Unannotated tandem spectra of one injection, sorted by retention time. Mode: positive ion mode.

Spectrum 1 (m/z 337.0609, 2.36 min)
[132.0700, 73]; [138.1081, 80]; [146.0772, 45]; [175.0679, 245]; [178.0952, 47]; [203.0947, 999]; [204.0516, 746]; [217.0916, 651]; [221.1069, 119]; [233.1089, 205]; [247.1178, 971]; [275.1402, 73]; [279.1327, 685]; [291.1538, 146]; [293.1494, 119]

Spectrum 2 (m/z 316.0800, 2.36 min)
[154.1583, 229]; [156.1859, 164]; [166.2098, 43]; [168.1749, 78]; [183.1454, 99]; [195.1517, 202]; [199.1513, 45]; [207.1908, 85]; [211.1487, 310]; [213.1843, 91]; [225.1971, 164]; [239.1898, 999]; [240.1659, 57]; [253.2480, 328]; [255.2054, 85]; [258.1905, 158]; [271.1768, 343]

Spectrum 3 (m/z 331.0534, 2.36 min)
[225.0320, 118]; [269.0844, 270]; [287.1094, 999]

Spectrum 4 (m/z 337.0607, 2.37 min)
[132.0858, 78]; [138.1164, 70]; [146.0696, 42]; [175.0959, 230]; [203.1059, 999]; [204.0395, 691]; [217.0799, 672]; [221.1021, 119]; [233.0946, 207]; [247.1312, 971]; [275.1268, 69]; [279.1350, 638]; [291.1182, 152]; [293.2006, 129]

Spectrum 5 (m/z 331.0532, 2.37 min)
[225.0532, 124]; [269.1266, 282]; [287.1224, 999]

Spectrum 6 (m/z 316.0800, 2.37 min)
[154.1702, 224]; [156.1683, 170]; [163.2111, 92]; [168.1636, 77]; [183.1119, 124]; [195.1465, 200]; [199.1588, 45]; [207.1653, 87]; [211.1535, 309]; [213.1777, 87]; [225.1802, 164]; [239.1877, 999]; [240.1720, 62]; [253.2211, 315]; [255.2296, 102]; [258.2083, 200]; [271.1758, 328]

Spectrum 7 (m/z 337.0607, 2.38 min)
[132.0717, 74]; [138.0442, 68]; [146.0602, 46]; [175.0596, 225]; [178.0295, 47]; [203.0672, 999]; [203.9996, 683]; [217.0510, 655]; [221.0387, 126]; [233.0908, 206]; [247.0967, 921]; [275.0959, 87]; [279.1217, 612]; [291.0816, 137]; [293.1170, 116]

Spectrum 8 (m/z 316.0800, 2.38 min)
[136.1806, 163]; [138.1663, 309]; [154.1157, 218]; [156.0989, 163]; [163.1732, 82]; [181.1526, 124]; [183.0628, 105]; [195.1037, 190]; [207.0921, 78]; [211.1227, 301]; [213.1190, 84]; [225.1499, 155]; [239.1290, 999]; [253.1665, 298]; [255.1602, 90]; [256.2697, 410]; [258.1326, 185]; [271.1304, 329]

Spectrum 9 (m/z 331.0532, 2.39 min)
[225.0780, 132]; [269.0833, 253]; [287.1235, 999]

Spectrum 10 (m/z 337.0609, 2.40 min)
[132.0202, 72]; [138.1100, 70]; [175.0881, 222]; [203.0905, 999]; [204.0198, 693]; [217.0778, 614]; [221.0916, 108]; [233.0880, 200]; [247.1174, 907]; [275.1043, 64]; [279.1188, 640]; [291.0730, 149]; [293.1445, 123]

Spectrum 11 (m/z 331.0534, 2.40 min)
[225.0794, 109]; [269.1235, 311]; [287.1284, 999]

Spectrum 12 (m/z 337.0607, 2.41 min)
[132.0688, 76]; [138.1198, 71]; [146.1520, 45]; [175.1182, 244]; [178.0425, 44]; [203.1431, 999]; [204.0660, 717]; [217.1342, 641]; [221.1326, 121]; [233.1263, 205]; [247.1386, 935]; [275.1557, 80]; [279.1532, 671]; [291.1370, 156]; [293.1922, 131]

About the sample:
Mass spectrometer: LTQ Orbitrap Velos (Thermo Scientific)
Study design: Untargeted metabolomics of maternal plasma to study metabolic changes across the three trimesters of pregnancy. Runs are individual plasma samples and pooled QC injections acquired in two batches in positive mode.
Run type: pooled QC
Title: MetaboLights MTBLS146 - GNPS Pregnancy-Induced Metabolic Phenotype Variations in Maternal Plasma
